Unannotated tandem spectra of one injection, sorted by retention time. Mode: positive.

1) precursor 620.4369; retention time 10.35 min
strong (>30%): 277.216 133.086 89.060
medium (5-30%): 604.413 603.413 491.286 321.243 278.218 233.190 209.117 177.112 175.097 165.092 149.096 147.080 131.071 121.065 87.044
weak (<5%): 620.439 191.107 184.074 90.063

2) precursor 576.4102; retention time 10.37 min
strong (>30%): 277.216 133.086 121.065 89.060
medium (5-30%): 576.415 560.386 559.385 447.347 447.260 436.315 435.312 321.243 278.219 233.190 209.118 177.112 165.091 149.096 147.080 131.070 93.070 87.044

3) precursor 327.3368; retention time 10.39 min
strong (>30%): 311.313 310.310
medium (5-30%): 327.337
weak (<5%): 95.016 90.977

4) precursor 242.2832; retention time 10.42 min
strong (>30%): 242.284
medium (5-30%): 85.101
weak (<5%): 184.889 107.967 86.105

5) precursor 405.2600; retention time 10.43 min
strong (>30%): 405.261
medium (5-30%): 365.136
weak (<5%): 293.136 184.889 164.107 149.023

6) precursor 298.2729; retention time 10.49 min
strong (>30%): 298.275 263.237 245.226 184.889 141.127 133.101 123.117 111.117 109.101 107.085 97.101 95.086 83.086 81.070
medium (5-30%): 282.279 281.247 253.253 161.133 147.117 135.117 121.101 119.086

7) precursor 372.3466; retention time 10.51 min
strong (>30%): 319.299 283.263 123.117 111.117 109.101 104.071 97.101 95.086 83.086 81.070
medium (5-30%): 372.343 309.278 291.267 273.257 161.132 149.133 147.117 135.117 133.101 125.132 121.101 90.977

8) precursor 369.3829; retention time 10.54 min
strong (>30%): 369.384 325.329 324.326
weak (<5%): 95.085 86.097

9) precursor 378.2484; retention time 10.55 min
strong (>30%): 185.081 129.018
medium (5-30%): 259.154 186.084 157.013 130.022
weak (<5%): 260.157 184.889 139.003

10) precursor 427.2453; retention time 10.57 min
strong (>30%): 392.313 368.228 367.225 324.326 311.294 307.203
medium (5-30%): 427.245 359.145 325.329 308.206 236.163
weak (<5%): 360.149 159.117 123.117 121.101 119.086 109.101 95.086 85.029 81.070

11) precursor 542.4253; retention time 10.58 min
strong (>30%): 133.086 89.060
medium (5-30%): 525.400 371.228 243.231 177.112 117.091 85.101
weak (<5%): 526.401 447.348 287.257 283.174 221.139 155.179 134.089 99.117 97.101 90.063 87.044

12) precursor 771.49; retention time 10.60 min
strong (>30%): 771.487
medium (5-30%): 226.952 184.074 90.977
weak (<5%): 685.389 652.483 501.843 362.929 357.148 355.727 322.305 249.941 247.094 194.075 167.042 158.964 145.050 89.060 88.056

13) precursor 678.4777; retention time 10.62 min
strong (>30%): 133.086 89.060
medium (5-30%): 661.452 447.347 292.235 291.231 247.206 177.112 165.091 149.096 147.080 131.070 121.065 87.044 85.101
weak (<5%): 335.258 248.209 175.097 163.112 135.080 134.089 90.063

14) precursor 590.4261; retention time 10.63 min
strong (>30%): 291.231 133.086 89.060
medium (5-30%): 574.403 573.399 447.347 447.259 335.258 292.234 248.209 247.206 209.117 177.112 165.091 147.080 131.070 121.065 87.044 85.101
weak (<5%): 149.096 134.089 90.063

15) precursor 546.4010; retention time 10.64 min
strong (>30%): 133.086 121.065 89.060
medium (5-30%): 530.378 529.374 447.346 403.233 335.258 292.235 291.231 248.209 247.205 209.117 177.112 165.091 147.080 87.044 85.101
weak (<5%): 404.235 163.112 134.089 93.070

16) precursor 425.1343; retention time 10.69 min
strong (>30%): 357.147
medium (5-30%): 358.151

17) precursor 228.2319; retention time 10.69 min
strong (>30%): 228.232
medium (5-30%): 102.091 88.076
weak (<5%): 158.154 144.138 130.123 116.107 100.076 97.101 95.086 89.079 85.101 83.086

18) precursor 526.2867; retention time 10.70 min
strong (>30%): 526.288 466.239 465.235 167.980
medium (5-30%): 124.938
weak (<5%): 508.417 185.990 184.074 133.086 89.060

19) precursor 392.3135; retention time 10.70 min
strong (>30%): 392.314 194.115 165.113 81.019
medium (5-30%): 350.230 210.110 192.099 180.100 150.089 149.023 136.074 122.058 111.081 108.042 94.026
weak (<5%): 325.143 306.240 194.154 166.120 150.027 95.034 89.060

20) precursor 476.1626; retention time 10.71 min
strong (>30%): 476.163 348.251 318.240 250.141 192.100
medium (5-30%): 349.255 334.235 319.243 150.090
weak (<5%): 388.327 357.229 335.240 272.147 251.145 234.147 133.086 112.910 109.102 108.002 101.060 89.060 81.070

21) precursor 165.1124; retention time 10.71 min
strong (>30%): 124.087
medium (5-30%): 165.113 148.087 125.082 125.071 107.060 83.061
weak (<5%): 84.045

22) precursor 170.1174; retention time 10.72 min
strong (>30%): 153.091 135.080 125.096 107.086 93.070 79.054
medium (5-30%): 170.118 152.107 136.084 117.070 111.080 110.096 109.101 109.065 108.089 100.112 97.101 94.073 91.054 89.071 83.086 81.070

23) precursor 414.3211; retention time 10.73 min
strong (>30%): 332.256 271.154 165.091 121.065 89.060
medium (5-30%): 397.294 357.147 346.242 333.258 318.240 291.232 272.157 209.117 183.101 177.113 166.094 147.080 133.086 122.068 119.086 93.070 85.101

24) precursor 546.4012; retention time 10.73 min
strong (>30%): 165.091 133.086 121.065 89.060
medium (5-30%): 530.381 529.374 404.235 403.233 343.222 335.256 292.235 291.232 247.206 209.117 177.112 163.112 149.096 147.081 135.081 93.070 87.044 85.101

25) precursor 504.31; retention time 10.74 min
strong (>30%): 462.268 461.264 341.305
medium (5-30%): 444.256 443.253 357.147 342.309 195.003 176.992 120.966 89.060
weak (<5%): 381.298 145.997 133.086 121.065 109.101 95.086 85.101 81.070

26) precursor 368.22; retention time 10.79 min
strong (>30%): 324.326
weak (<5%): 327.227 95.086 90.976 81.069

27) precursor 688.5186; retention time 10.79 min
strong (>30%): 133.086 89.060
medium (5-30%): 257.247 177.112 117.091 87.044 85.101
weak (<5%): 671.493 447.347 301.273 221.139 134.089 131.070 111.117 99.117 97.101 90.063

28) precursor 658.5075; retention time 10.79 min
strong (>30%): 133.086 89.060
medium (5-30%): 177.112 134.089 117.091 90.063 87.044 85.101
weak (<5%): 658.502 641.481 459.280 447.347 315.291 271.263 221.138 131.070 113.132 111.117 99.117 97.101

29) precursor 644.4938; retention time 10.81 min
strong (>30%): 133.086 89.060
medium (5-30%): 257.247 177.112 117.091 87.044 85.101
weak (<5%): 628.471 627.468 447.347 301.273 221.138 213.221 169.195 161.118 134.089 131.070 111.117 99.117 97.101 90.063

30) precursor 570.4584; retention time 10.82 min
strong (>30%): 133.086 89.060
medium (5-30%): 553.432 371.228 221.138 177.112 117.091 87.044 85.101
weak (<5%): 554.436 447.347 327.201 315.288 283.175 271.263 134.089 127.148 113.132 111.117 99.117 90.063 83.086

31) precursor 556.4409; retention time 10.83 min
strong (>30%): 133.086 89.060
medium (5-30%): 539.415 257.247 177.112 117.091 87.044 85.101
weak (<5%): 540.418 447.347 371.228 301.273 221.138 169.195 134.089 111.117 99.117 97.101 90.063

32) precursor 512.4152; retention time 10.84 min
strong (>30%): 133.086 89.060
medium (5-30%): 495.389 327.201 257.247 177.112 117.091 85.101
weak (<5%): 496.392 447.347 301.273 221.138 134.089 111.117 99.117 97.101 90.063 87.044

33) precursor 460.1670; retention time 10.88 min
strong (>30%): 332.256 318.240
medium (5-30%): 333.259 319.243 310.273 180.100 119.086
weak (<5%): 311.276 278.246 208.131 124.112 121.101 109.101 107.086 95.086 93.070 81.070

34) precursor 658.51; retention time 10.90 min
strong (>30%): 133.086 89.060
medium (5-30%): 641.481 447.345 177.112 117.091 87.044 85.101
weak (<5%): 642.489 459.279 283.174 221.138 183.210 134.089 131.070 99.117 90.063

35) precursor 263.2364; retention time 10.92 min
strong (>30%): 263.237 245.226 109.101 95.086 81.070
medium (5-30%): 246.230 175.148 165.164 163.148 161.132 149.133 147.117 137.132 135.117 133.101 123.117 121.101 119.086 107.086 93.070 83.086 79.054

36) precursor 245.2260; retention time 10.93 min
strong (>30%): 245.227
medium (5-30%): 189.164 175.148 163.148 161.132 149.132 147.117 135.117 133.101 121.101 119.086 109.101 107.085 105.070 95.086 93.070 91.054 81.070 79.054
weak (<5%): 203.179 162.135 123.117

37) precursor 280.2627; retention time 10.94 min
strong (>30%): 280.263 263.236 245.226 123.117 109.101 97.101 95.086 83.086 81.070
medium (5-30%): 264.240 246.230 175.148 163.149 161.132 147.117 137.132 135.117 133.101 121.101 119.086 107.085 93.070

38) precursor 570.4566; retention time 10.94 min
strong (>30%): 133.086 89.060
medium (5-30%): 371.228 177.112 85.101
weak (<5%): 554.434 553.430 447.347 372.230 327.201 315.288 283.175 221.138 183.211 134.089 117.091 113.133 99.117 97.101 90.063 87.044

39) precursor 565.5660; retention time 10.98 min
strong (>30%): 310.309 309.326 282.278
medium (5-30%): 565.567 357.147 328.340 327.337 311.313 300.308 299.305 283.282 281.295
weak (<5%): 101.071

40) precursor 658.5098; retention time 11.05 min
strong (>30%): 133.086 89.060
medium (5-30%): 271.262 177.112 117.091 87.044 85.101
weak (<5%): 641.484 459.279 447.346 315.289 283.174 221.138 134.089 131.070 111.117 107.070 99.117 97.101 90.063 83.086

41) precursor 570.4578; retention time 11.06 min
strong (>30%): 133.086 89.060
medium (5-30%): 553.431 371.228 177.112 117.091 87.044 85.101
weak (<5%): 554.434 447.347 315.289 283.174 271.263 221.139 134.089 111.117 107.070 99.117 97.101 90.063 83.086

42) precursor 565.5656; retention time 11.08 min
strong (>30%): 310.309 282.278 281.295
medium (5-30%): 565.566 328.340 327.337 311.313 309.326 300.308 299.305 283.282
weak (<5%): 226.952 158.964

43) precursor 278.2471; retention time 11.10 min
strong (>30%): 261.221 243.211 135.117 123.117 121.101 109.101 95.086 93.070 81.070
medium (5-30%): 278.247 262.225 177.164 173.132 163.148 159.117 149.133 147.117 145.101 137.132 131.086 107.086 79.054

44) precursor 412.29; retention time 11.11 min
strong (>30%): 377.322 376.319 371.163
medium (5-30%): 372.166
weak (<5%): 115.075 107.966 86.060

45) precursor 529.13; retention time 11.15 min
strong (>30%): 529.135 334.271 320.256
medium (5-30%): 462.185 312.289 280.262 250.178
weak (<5%): 95.085 90.977

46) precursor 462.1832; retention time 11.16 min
strong (>30%): 334.271 320.256
medium (5-30%): 335.275 321.259 313.292 312.289 280.263 90.977
weak (<5%): 281.266 158.964 97.101 95.086 83.086 81.070

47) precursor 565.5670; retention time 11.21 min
strong (>30%): 310.309 309.326 282.278 281.295 226.952 158.964 90.977
medium (5-30%): 565.567 362.925 328.340 327.337 311.313 300.309 299.305 283.282 87.044
weak (<5%): 371.161

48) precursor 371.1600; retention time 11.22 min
strong (>30%): 371.163
medium (5-30%): 116.071
weak (<5%): 336.296 283.264 183.006 107.967 91.928 90.977 82.945

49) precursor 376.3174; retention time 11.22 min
strong (>30%): 376.319
medium (5-30%): 156.138
weak (<5%): 100.075

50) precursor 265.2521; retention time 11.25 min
strong (>30%): 265.252 247.242 135.117 129.988 97.101 95.086 83.086 81.070
medium (5-30%): 248.245 163.148 151.148 149.133 123.117 121.101 111.117 111.080 109.101 107.086 97.065 93.070 90.977 79.054

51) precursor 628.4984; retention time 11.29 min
strong (>30%): 133.086 89.060
medium (5-30%): 611.473 285.278 177.112 117.091 97.101 87.044 85.101
weak (<5%): 612.476 447.347 415.253 329.305 283.175 221.138 134.089 131.070 111.117 90.063 83.086

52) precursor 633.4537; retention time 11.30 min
strong (>30%): 633.455
medium (5-30%): 226.952 158.964 90.977
weak (<5%): 372.166 371.162 362.928 294.938

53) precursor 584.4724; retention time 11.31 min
strong (>30%): 133.086 89.060
medium (5-30%): 567.446 285.278 177.112 117.091 90.063 85.101
weak (<5%): 568.449 447.346 371.228 329.304 221.138 134.089 131.070 111.117 99.117 97.101 87.044 83.086

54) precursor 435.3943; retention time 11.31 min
strong (>30%): 171.149 154.123
medium (5-30%): 172.153 155.126 109.101
weak (<5%): 418.368 137.096 95.086

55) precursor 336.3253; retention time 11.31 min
strong (>30%): 319.299 301.288 123.117 121.101 109.101 97.101 95.086 83.086 81.070
medium (5-30%): 336.326 320.303 161.133 147.117 137.132 135.117 133.101 119.086 114.091 111.117 107.086 100.076 93.070

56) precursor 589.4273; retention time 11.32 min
strong (>30%): 589.429
weak (<5%): 385.180 90.977

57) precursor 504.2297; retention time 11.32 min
strong (>30%): 377.322 376.319
medium (5-30%): 469.352 213.112 175.097
weak (<5%): 470.354 403.203 313.273 231.122 163.111 157.086 111.080 83.086

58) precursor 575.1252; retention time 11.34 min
strong (>30%): 371.163
medium (5-30%): 440.153 439.150 372.166
weak (<5%): 445.293 90.977

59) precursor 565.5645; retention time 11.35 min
strong (>30%): 310.309 282.278 281.295
medium (5-30%): 565.566 371.163 328.340 327.337 311.313 309.326 299.305 283.282 226.952 158.964 90.977
weak (<5%): 372.166 300.309

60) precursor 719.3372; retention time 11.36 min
strong (>30%): 371.163
medium (5-30%): 719.337 372.166
weak (<5%): 226.951 87.044

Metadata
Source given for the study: environmental samples
MS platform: Q Exactive
Preparation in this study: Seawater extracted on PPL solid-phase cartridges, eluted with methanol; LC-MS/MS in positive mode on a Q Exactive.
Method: positive mode
Material: seawater dissolved organic matter
Extract: PPL solid-phase extraction
Dataset: Marine DOM Hawaii K-Bay Survey
